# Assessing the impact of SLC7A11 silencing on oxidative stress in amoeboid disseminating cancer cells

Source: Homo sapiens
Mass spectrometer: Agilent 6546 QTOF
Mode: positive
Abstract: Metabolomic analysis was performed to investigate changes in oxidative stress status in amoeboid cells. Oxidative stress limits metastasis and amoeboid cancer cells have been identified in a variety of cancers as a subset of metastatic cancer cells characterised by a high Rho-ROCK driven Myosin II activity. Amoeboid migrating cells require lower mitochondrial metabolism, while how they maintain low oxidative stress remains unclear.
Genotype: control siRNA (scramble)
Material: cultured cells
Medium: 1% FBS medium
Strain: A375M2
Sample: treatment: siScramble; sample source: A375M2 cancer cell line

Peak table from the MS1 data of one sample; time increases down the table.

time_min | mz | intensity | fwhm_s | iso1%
7.98 | 402.861 | 2.8e3 | 85 | -
7.98 | 416.842 | 2.6e3 | 9 | -
8.00 | 654.777 | 3.7e3 | 6 | -
8.00 | 846.698 | 3.4e3 | 24 | -
8.00 | 236.887 | 3.1e3 | 24 | -
8.00 | 107.048 | 3.1e3 | 5 | -
8.00 | 764.793 | 2.8e3 | 11 | -
8.02 | 846.709 | 3.8e3 | 9 | -
8.02 | 802.746 | 3.5e3 | 11 | -
8.02 | 430.850 | 3.3e3 | 93 | -
8.02 | 198.911 | 2.9e3 | 36 | -
8.02 | 588.844 | 2.8e3 | 12 | -
8.03 | 670.742 | 3.6e3 | 8 | -
8.03 | 406.853 | 3.5e3 | 95 | -
8.03 | 890.655 | 3.4e3 | 7 | -
8.05 | 277.125 | 6.6e3 | 7 | -
8.05 | 824.698 | 3.6e3 | 14 | -
8.05 | 356.884 | 3.4e3 | 20 | -
8.05 | 298.882 | 2.9e3 | 10 | -
8.07 | 304.874 | 3.2e3 | 14 | -
8.08 | 207.923 | 5.2e3 | 37 | -
8.08 | 252.873 | 3.6e3 | 40 | -
8.08 | 840.680 | 3.3e3 | 113 | -
8.10 | 206.929 | 5.9e3 | 62 | -
8.10 | 228.924 | 3.8e3 | 9 | -
8.10 | 122.963 | 2.7e3 | 50 | -
8.12 | 648.768 | 4.9e3 | 6 | -
8.12 | 394.873 | 3.6e3 | 53 | -
8.12 | 478.813 | 2.9e3 | 10 | -
8.15 | 648.753 | 7.1e3 | 147 | -
8.15 | 808.745 | 3.7e3 | 70 | -
8.15 | 231.017 | 3.7e3 | 19 | -
8.15 | 216.913 | 3.3e3 | 100 | -
8.15 | 1000.673 | 2.6e3 | 59 | -
8.18 | 824.714 | 4.3e3 | 81 | -
8.20 | 302.900 | 3.7e3 | 6 | -
8.20 | 305.098 | 2.8e3 | 4 | -
8.22 | 358.106 | 6.1e3 | 5 | -
8.22 | 376.903 | 5.7e3 | 12 | -
8.23 | 158.027 | 4.1e3 | 5 | -
8.23 | 512.779 | 3.6e3 | 124 | -
8.23 | 471.092 | 3.3e3 | 8 | -
8.23 | 107.962 | 2.7e3 | 14 | -
8.23 | 1022.659 | 2.7e3 | 27 | -
8.23 | 508.000 | 2.7e3 | 30 | -
8.27 | 197.128 | 4.5e3 | 5 | -
8.27 | 612.788 | 3.1e3 | 10 | -
8.27 | 409.855 | 2.6e3 | 43 | -
8.27 | 906.630 | 2.6e3 | 15 | -
8.28 | 786.766 | 4.9e3 | 80 | -
8.28 | 391.885 | 3.2e3 | 22 | -
8.30 | 414.852 | 4.2e3 | 24 | -
8.30 | 236.887 | 3.3e3 | 16 | -
8.30 | 430.832 | 2.7e3 | 72 | -
8.32 | 201.069 | 6.8e3 | 5 | -
8.32 | 647.048 | 5.6e3 | 6 | -
8.32 | 332.831 | 3.0e3 | 11 | -
8.32 | 432.819 | 3.0e3 | 13 | -
8.32 | 398.886 | 2.9e3 | 24 | -
8.32 | 437.143 | 2.9e3 | 6 | -
8.33 | 287.069 | 3.5e3 | 4 | -
8.33 | 471.085 | 3.3e3 | 10 | -
8.33 | 334.863 | 3.1e3 | 66 | -
8.33 | 477.102 | 3.0e3 | 10 | -
8.35 | 552.855 | 4.0e3 | 105 | -
8.35 | 786.774 | 3.6e3 | 21 | -
8.35 | 594.847 | 3.2e3 | 13 | -
8.37 | 342.833 | 3.2e3 | 17 | -
8.38 | 288.909 | 3.5e3 | 117 | -
8.38 | 420.837 | 2.9e3 | 18 | -
8.38 | 416.841 | 2.9e3 | 23 | -
8.40 | 959.966 | 5.4e3 | 6 | -
8.40 | 868.677 | 3.8e3 | 68 | -
8.40 | 634.765 | 3.3e3 | 11 | -
8.40 | 388.839 | 3.1e3 | 53 | -
8.40 | 978.702 | 2.7e3 | 45 | -
8.42 | 397.305 | 3.7e3 | 4 | -
8.42 | 868.686 | 2.8e3 | 41 | -
8.43 | 922.006 | 7.3e3 | 64 | -
8.43 | 258.169 | 3.1e3 | 8 | -
8.43 | 218.949 | 2.7e3 | 11 | -
8.45 | 764.785 | 5.0e3 | 124 | -
8.45 | 884.634 | 2.8e3 | 48 | -
8.47 | 198.918 | 6.0e3 | 9 | -
8.47 | 642.747 | 3.4e3 | 10 | -
8.48 | 396.892 | 6.4e3 | 32 | -
8.48 | 110.940 | 2.8e3 | 10 | -
8.50 | 654.769 | 5.0e3 | 27 | -
8.50 | 518.795 | 3.8e3 | 51 | -
8.50 | 241.962 | 3.7e3 | 7 | -
8.50 | 692.718 | 3.0e3 | 41 | -
8.50 | 616.821 | 3.0e3 | 56 | -
8.50 | 198.912 | 2.9e3 | 18 | -
8.50 | 830.738 | 2.6e3 | 16 | -
8.52 | 122.913 | 4.0e3 | 65 | -
8.52 | 406.855 | 3.4e3 | 10 | -
8.52 | 376.910 | 2.6e3 | 12 | -
8.55 | 572.862 | 4.4e3 | 22 | -
8.55 | 416.834 | 4.3e3 | 67 | -
8.55 | 444.802 | 3.5e3 | 15 | -
8.57 | 610.809 | 7.1e3 | 13 | -
8.57 | 232.154 | 4.6e3 | 4 | -
8.57 | 414.849 | 4.2e3 | 7 | -
8.57 | 626.788 | 2.8e3 | 13 | -
8.57 | 846.707 | 2.7e3 | 18 | -
8.58 | 236.910 | 6.2e3 | 14 | -
8.58 | 313.884 | 3.9e3 | 20 | -
8.58 | 764.775 | 3.9e3 | 14 | -
8.58 | 392.881 | 2.7e3 | 28 | -
8.58 | 168.912 | 2.7e3 | 35 | -
8.60 | 316.853 | 3.2e3 | 37 | -
8.62 | 418.881 | 6.5e3 | 8 | -
8.62 | 195.110 | 5.3e3 | 12 | -
8.63 | 231.120 | 4.1e3 | 12 | -
8.63 | 594.832 | 3.7e3 | 16 | -
8.63 | 314.844 | 2.8e3 | 25 | -
8.65 | 282.904 | 6.8e3 | 108 | -
8.65 | 413.850 | 3.7e3 | 80 | -
8.65 | 550.876 | 3.5e3 | 47 | -
8.65 | 414.855 | 3.5e3 | 21 | -
8.67 | 466.776 | 3.4e3 | 38 | -
8.67 | 356.884 | 3.0e3 | 22 | -
8.67 | 612.792 | 2.8e3 | 13 | -
8.68 | 642.738 | 5.4e3 | 107 | -
8.68 | 802.751 | 2.6e3 | 5 | -
8.70 | 654.772 | 4.9e3 | 28 | -
8.70 | 227.175 | 4.6e3 | 8 | -
8.70 | 456.841 | 3.6e3 | 14 | -
8.70 | 198.903 | 2.6e3 | 28 | -
8.72 | 310.890 | 2.8e3 | 9 | -
8.72 | 261.143 | 2.8e3 | 5 | -
8.72 | 638.801 | 2.6e3 | 107 | -
8.73 | 252.873 | 3.9e3 | 31 | -
8.73 | 365.177 | 3.9e3 | 7 | -
8.73 | 302.901 | 3.9e3 | 26 | -
8.73 | 594.843 | 3.6e3 | 94 | -
8.75 | 394.840 | 3.6e3 | 13 | -
8.75 | 306.891 | 2.9e3 | 56 | -
8.77 | 133.076 | 3.9e3 | 10 | -
8.77 | 283.175 | 3.8e3 | 4 | -
8.77 | 802.724 | 3.7e3 | 5 | -
8.78 | 371.990 | 6.4e3 | 4 | -
8.78 | 455.311 | 3.8e3 | 4 | -
8.78 | 632.772 | 3.5e3 | 8 | -
8.78 | 164.089 | 2.7e3 | 4 | -
8.80 | 466.780 | 3.2e3 | 8 | -
8.82 | 648.762 | 3.6e3 | 9 | -
8.83 | 188.070 | 6.7e3 | 5 | -
8.83 | 236.910 | 5.9e3 | 24 | -
8.83 | 385.316 | 5.5e3 | 5 | 30
8.83 | 780.762 | 3.5e3 | 27 | -
8.83 | 144.080 | 2.7e3 | 5 | -
8.85 | 572.854 | 4.0e3 | 30 | -
8.85 | 748.821 | 3.3e3 | 27 | -
8.85 | 356.894 | 3.2e3 | 49 | -
8.85 | 146.060 | 2.8e3 | 5 | -
8.87 | 340.846 | 4.3e3 | 24 | -
8.87 | 590.803 | 3.8e3 | 130 | -
8.87 | 168.912 | 2.9e3 | 11 | -
8.88 | 518.795 | 3.4e3 | 41 | -
8.88 | 510.829 | 3.3e3 | 20 | -
8.88 | 862.663 | 2.8e3 | 108 | -
8.90 | 176.979 | 7.3e3 | 6 | -
8.90 | 120.953 | 3.9e3 | 28 | -
8.90 | 319.148 | 3.7e3 | 5 | -
8.90 | 321.874 | 3.5e3 | 11 | -
8.90 | 616.824 | 3.2e3 | 45 | -
8.90 | 574.838 | 2.9e3 | 42 | -
8.90 | 332.831 | 2.8e3 | 24 | -
8.90 | 1000.675 | 2.6e3 | 47 | -
8.92 | 261.143 | 3.6e3 | 7 | -
8.92 | 959.973 | 3.5e3 | 16 | -
8.92 | 217.913 | 2.9e3 | 31 | -
8.92 | 394.870 | 2.9e3 | 22 | -
8.92 | 862.662 | 2.8e3 | 92 | -
8.92 | 221.956 | 2.6e3 | 62 | -
8.93 | 664.720 | 3.7e3 | 102 | -
8.93 | 824.705 | 3.4e3 | 9 | -
8.93 | 342.832 | 2.8e3 | 35 | -
8.93 | 159.964 | 2.7e3 | 77 | -
8.95 | 670.740 | 4.2e3 | 8 | -
8.95 | 764.793 | 3.9e3 | 21 | -
8.95 | 393.246 | 3.9e3 | 5 | -
8.95 | 436.820 | 3.7e3 | 28 | -
8.95 | 786.758 | 3.7e3 | 14 | -
8.95 | 540.778 | 2.7e3 | 39 | -
8.97 | 197.128 | 5.3e3 | 6 | -
8.97 | 846.706 | 2.8e3 | 20 | -
8.98 | 922.019 | 3.2e3 | 17 | -
9.00 | 440.862 | 6.6e3 | 16 | -
9.00 | 231.119 | 4.2e3 | 7 | -
9.00 | 304.873 | 3.9e3 | 25 | -
9.00 | 978.699 | 2.9e3 | 37 | -
9.00 | 512.785 | 2.6e3 | 6 | -
9.02 | 418.869 | 5.5e3 | 6 | -
9.02 | 266.927 | 5.1e3 | 122 | -
9.02 | 824.715 | 4.4e3 | 68 | -
9.02 | 594.834 | 4.4e3 | 21 | -
9.02 | 616.817 | 3.8e3 | 6 | -
9.02 | 959.961 | 3.4e3 | 15 | -
